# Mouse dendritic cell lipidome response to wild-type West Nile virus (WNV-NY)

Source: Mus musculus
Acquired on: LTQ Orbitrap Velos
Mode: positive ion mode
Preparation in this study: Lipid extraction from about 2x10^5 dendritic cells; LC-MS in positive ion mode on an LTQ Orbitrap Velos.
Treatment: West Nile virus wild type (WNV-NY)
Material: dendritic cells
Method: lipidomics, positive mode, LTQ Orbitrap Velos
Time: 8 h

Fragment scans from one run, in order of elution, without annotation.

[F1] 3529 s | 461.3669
99.087 44, 141.068 89, 149.023 17, 155.160 55, 167.053 8, 289.087 100
303.139 70, 307.146 76, 321.173 73

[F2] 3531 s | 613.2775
239.202 29, 339.940 20, 556.330 16, 557.397 29, 594.929 10, 596.137 100

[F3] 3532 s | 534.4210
367.296 5, 447.396 100, 461.518 5, 474.443 7, 478.245 6, 489.439 4
506.549 13, 515.474 17, 516.487 45, 517.430 34, 525.359 7

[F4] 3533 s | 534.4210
299.300 5, 367.284 7, 447.363 100, 461.362 16, 474.522 5, 499.472 6
505.302 5, 506.468 15, 515.540 9, 516.453 36, 517.541 30, 525.229 6
525.917 6

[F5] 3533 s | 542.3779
241.005 4, 243.020 100, 253.041 8, 255.056 12, 259.015 31, 271.051 66
314.308 11, 507.340 26

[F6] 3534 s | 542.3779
410.286 7, 477.354 6, 495.326 51, 507.349 100, 524.481 46, 525.354 85

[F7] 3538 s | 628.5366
295.337 6, 327.340 4, 341.386 42, 342.243 22, 343.262 5, 345.307 9
346.389 5, 355.240 11, 371.205 5, 377.243 48, 397.412 5, 402.181 4
415.386 7, 427.432 4, 455.523 4, 459.332 7, 461.470 5, 467.365 8
469.419 4, 470.461 12, 471.569 6, 474.523 6, 499.411 4, 513.473 6
542.927 7, 568.376 5, 569.542 5, 570.447 6, 571.100 7, 571.745 8
610.576 51, 611.537 100, 612.513 6

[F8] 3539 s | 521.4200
237.237 5, 251.215 6, 265.303 9, 267.169 4, 285.304 5, 363.347 4
367.304 7, 448.814 6, 461.376 10, 462.501 27, 463.442 4, 475.467 10
477.733 5, 479.572 4, 485.572 7, 493.437 4, 503.489 100, 504.459 43
505.316 9, 513.225 5

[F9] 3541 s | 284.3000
143.120 4, 158.097 72, 166.177 5, 172.124 18, 210.151 11, 226.121 5
227.197 7, 228.123 4, 238.257 8, 239.147 10, 242.172 8, 247.312 6
248.260 7, 252.171 11, 256.301 59, 266.262 51, 267.293 100, 267.977 8

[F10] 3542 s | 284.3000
141.092 4, 142.120 7, 158.190 64, 167.125 5, 170.188 14, 172.168 12
178.192 5, 214.230 6, 223.139 11, 239.223 9, 242.241 9, 248.202 7
249.312 53, 256.254 53, 257.017 6, 266.336 40, 267.229 100

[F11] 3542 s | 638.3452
283.266 5, 311.301 5, 337.027 6, 393.093 9, 394.092 6, 525.186 6
526.188 32, 581.249 14, 582.252 100

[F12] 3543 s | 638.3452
311.292 5, 578.327 5, 581.306 15, 582.305 100, 620.393 17, 621.578 27
629.785 6

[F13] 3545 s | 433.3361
85.091 40, 99.121 17, 127.086 62, 141.095 66, 148.948 28, 275.091 98
289.060 100, 293.145 25, 307.156 24, 320.923 5, 415.340 8

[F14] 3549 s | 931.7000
304.960 21, 370.125 29, 469.378 50, 470.498 84, 471.424 63, 483.457 57
484.462 82, 485.313 51, 500.189 12, 514.540 43, 515.325 23, 544.622 24
575.457 19, 576.585 25, 610.337 20, 685.356 19, 688.394 24, 689.646 15
693.582 23, 698.593 22, 725.754 18, 729.720 22, 807.747 57, 827.880 21
834.575 58, 845.479 24, 847.145 36, 871.526 19, 873.668 30, 875.640 42
887.852 21, 890.100 22, 899.470 28, 904.013 16, 913.640 100, 914.485 21

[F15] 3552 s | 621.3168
147.119 3, 159.082 4, 193.043 3, 197.134 1, 213.166 4, 215.145 12
223.054 13, 241.064 2, 241.198 2, 243.177 4, 245.000 2, 271.209 25
279.117 21, 335.180 18, 377.095 3, 397.064 2, 433.159 21, 453.128 15
509.190 37, 565.254 6, 621.316 100

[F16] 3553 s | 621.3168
241.195 8, 271.188 15, 279.115 6, 335.193 17, 433.158 12, 453.180 5
509.246 43, 565.294 100

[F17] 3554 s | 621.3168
215.107 4, 241.158 8, 271.169 15, 335.185 18, 433.136 11, 453.101 4
509.169 44, 565.285 100

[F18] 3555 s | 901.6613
239.300 14, 319.129 15, 355.357 29, 397.432 19, 453.402 45, 454.389 41
455.672 17, 469.378 92, 560.675 8, 591.362 19, 593.367 18, 601.584 57
604.586 32, 625.221 32, 645.592 12, 655.026 20, 696.493 16, 727.597 15
729.534 41, 751.611 38, 754.543 18, 773.412 15, 789.999 30, 805.406 24
817.691 25, 838.172 25, 842.146 23, 843.879 20, 845.500 18, 863.783 18
866.933 14, 871.146 14, 883.778 45, 884.741 100

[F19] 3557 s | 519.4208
137.052 7, 205.177 6, 213.126 5, 233.115 17, 238.071 8, 239.131 12
241.250 8, 259.250 7, 262.210 7, 271.102 13, 279.268 7, 281.274 10
287.358 5, 293.350 8, 330.336 6, 403.199 7, 445.144 14, 459.302 10
460.315 12, 461.397 9, 476.523 16, 478.552 6, 480.038 24, 488.385 9
501.569 100, 502.458 27, 503.255 21, 510.598 5

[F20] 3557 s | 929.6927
408.344 6, 468.527 4, 469.470 92, 470.307 6, 483.402 100, 484.323 5
621.515 10, 675.670 5, 832.543 5, 833.346 5, 868.036 4, 893.815 11
911.699 8

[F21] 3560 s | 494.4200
97.103 27, 123.118 21, 134.040 15, 260.203 100, 295.190 16, 329.831 16
345.906 18, 350.933 16, 368.262 49, 439.210 54

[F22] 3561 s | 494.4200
439.281 12, 448.338 18, 449.342 100, 476.483 8

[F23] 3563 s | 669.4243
283.292 38, 284.247 11, 295.316 10, 311.314 60, 312.351 19, 340.204 13
347.420 7, 393.355 7, 469.342 12, 479.465 13, 499.213 5, 508.546 8
516.296 7, 523.352 6, 525.509 9, 530.519 7, 537.450 6, 545.542 7
560.934 6, 564.318 6, 585.753 10, 609.579 9, 611.020 8, 611.689 35
621.441 11, 623.484 7, 624.487 16, 625.771 16, 627.549 7, 633.615 21
634.654 8, 641.638 7, 642.592 6, 651.498 100, 652.499 81, 653.431 8

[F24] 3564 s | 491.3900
121.122 4, 149.186 4, 237.284 6, 253.910 7, 277.192 4, 295.262 5
319.260 4, 403.227 4, 419.674 17, 431.394 6, 433.428 7, 445.661 10
446.527 11, 455.368 10, 473.452 100, 474.349 17

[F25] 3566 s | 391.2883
113.134 16, 148.971 79, 167.061 19, 195.161 6, 233.133 4, 261.151 11
279.126 100, 289.308 4, 373.413 22

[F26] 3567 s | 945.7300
261.193 11, 311.306 19, 339.070 14, 349.840 17, 408.412 14, 483.461 24
484.398 84, 485.496 14, 617.632 13, 633.657 14, 647.825 8, 650.511 23
675.343 9, 698.655 6, 702.800 29, 707.435 15, 716.675 11, 731.543 16
758.041 22, 804.800 11, 805.865 21, 812.611 19, 813.671 23, 859.787 20
872.532 31, 880.703 42, 886.872 19, 887.657 20, 892.708 33, 899.897 18
901.674 12, 909.914 29, 927.711 100, 928.621 17, 936.304 12, 937.373 42

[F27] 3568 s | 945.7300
265.196 15, 297.347 22, 347.253 16, 433.204 16, 483.527 71, 484.360 100
485.505 52, 503.365 9, 597.516 11, 655.421 13, 675.729 23, 686.574 20
701.688 12, 703.868 21, 732.525 10, 733.820 14, 756.438 53, 772.084 21
773.828 12, 778.651 19, 796.695 37, 804.044 28, 814.877 13, 853.624 41
861.096 69, 868.048 14, 870.625 23, 873.956 23, 887.672 27, 889.531 21
904.026 25, 907.621 11, 915.867 12, 917.616 12, 928.110 97, 928.840 65

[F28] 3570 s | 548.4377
121.154 4, 155.169 4, 185.042 4, 199.181 12, 211.147 5, 227.244 10
249.286 5, 263.253 5, 269.293 9, 284.321 7, 337.783 4, 345.267 6
349.238 9, 394.387 4, 413.259 10, 461.211 12, 462.337 7, 475.573 7
476.463 4, 504.681 6, 512.565 14, 513.574 6, 530.548 100, 531.530 64

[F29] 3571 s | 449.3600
140.050 27, 140.862 37, 149.025 100, 150.028 97, 162.144 30, 169.066 28
260.978 66, 264.846 26, 393.070 73

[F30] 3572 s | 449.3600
85.117 37, 141.157 80, 142.123 66, 143.079 20, 149.053 10, 150.026 11
151.087 6, 289.140 38, 290.213 88, 291.171 100, 307.294 5, 308.211 29
309.209 32, 393.123 23, 431.512 11

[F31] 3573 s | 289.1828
88.952 23, 109.067 17, 133.023 6, 163.155 45, 179.142 13, 184.783 12
193.178 5, 204.018 36, 207.178 15, 213.069 9, 215.992 16, 226.851 32
228.188 12, 229.047 39, 243.271 32, 253.168 10, 271.242 100

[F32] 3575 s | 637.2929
311.138 5, 313.199 5, 369.189 14, 393.187 9, 449.164 95, 450.173 9
525.178 12, 581.277 100

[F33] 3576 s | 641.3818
195.020 100, 267.214 7, 283.302 13, 295.063 4, 311.216 12, 413.398 6
433.428 5, 452.301 5, 453.336 6, 466.299 5, 468.566 6, 483.453 23
484.440 5, 494.342 5, 577.585 6, 581.049 4, 585.458 5, 594.425 8
606.396 6, 611.280 11, 622.376 15, 623.482 86, 624.404 36, 632.614 14

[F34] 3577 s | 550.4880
270.241 100, 350.310 74, 532.567 21, 533.566 6

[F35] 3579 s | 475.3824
141.124 35, 149.138 28, 166.897 20, 169.196 13, 195.051 5, 279.289 5
283.353 4, 289.112 36, 293.266 4, 303.276 43, 307.210 94, 317.086 22
321.217 100, 335.274 57, 349.328 8, 363.302 10, 403.378 9, 415.781 5
417.678 10, 419.241 18, 425.274 5, 429.515 5, 431.454 5, 439.437 6
457.447 86, 458.366 12

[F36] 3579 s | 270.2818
158.156 47, 270.282 100

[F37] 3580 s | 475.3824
141.184 32, 149.007 19, 167.117 20, 169.031 21, 171.157 5, 237.249 4
265.218 4, 289.230 25, 303.149 31, 303.755 6, 307.233 100, 317.316 16
321.223 69, 335.243 55, 363.240 10, 389.854 4, 415.388 7, 417.434 6
419.385 10, 433.836 5, 439.523 5, 457.492 62, 458.457 10

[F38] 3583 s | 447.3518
85.115 27, 99.108 18, 141.085 71, 148.966 8, 289.073 100, 307.191 32

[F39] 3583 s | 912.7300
255.292 19, 269.219 14, 310.280 14, 431.386 15, 465.301 48, 471.539 34
478.446 21, 606.629 45, 615.704 30, 628.255 31, 630.621 13, 633.461 51
639.419 57, 652.708 48, 657.014 27, 688.079 32, 694.509 42, 713.553 19
741.300 33, 770.541 14, 778.980 61, 827.676 28, 837.166 43, 853.144 100
854.720 62, 856.723 47, 868.380 50, 876.749 30, 877.717 18, 882.475 50
894.742 91, 895.644 97

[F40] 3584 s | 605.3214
121.102 4, 159.082 14, 193.043 9, 213.166 13, 215.145 31, 223.054 24
241.065 8, 243.177 12, 271.208 70, 279.117 100, 297.128 14, 335.180 56
343.089 9, 361.101 6, 493.196 7, 605.322 53
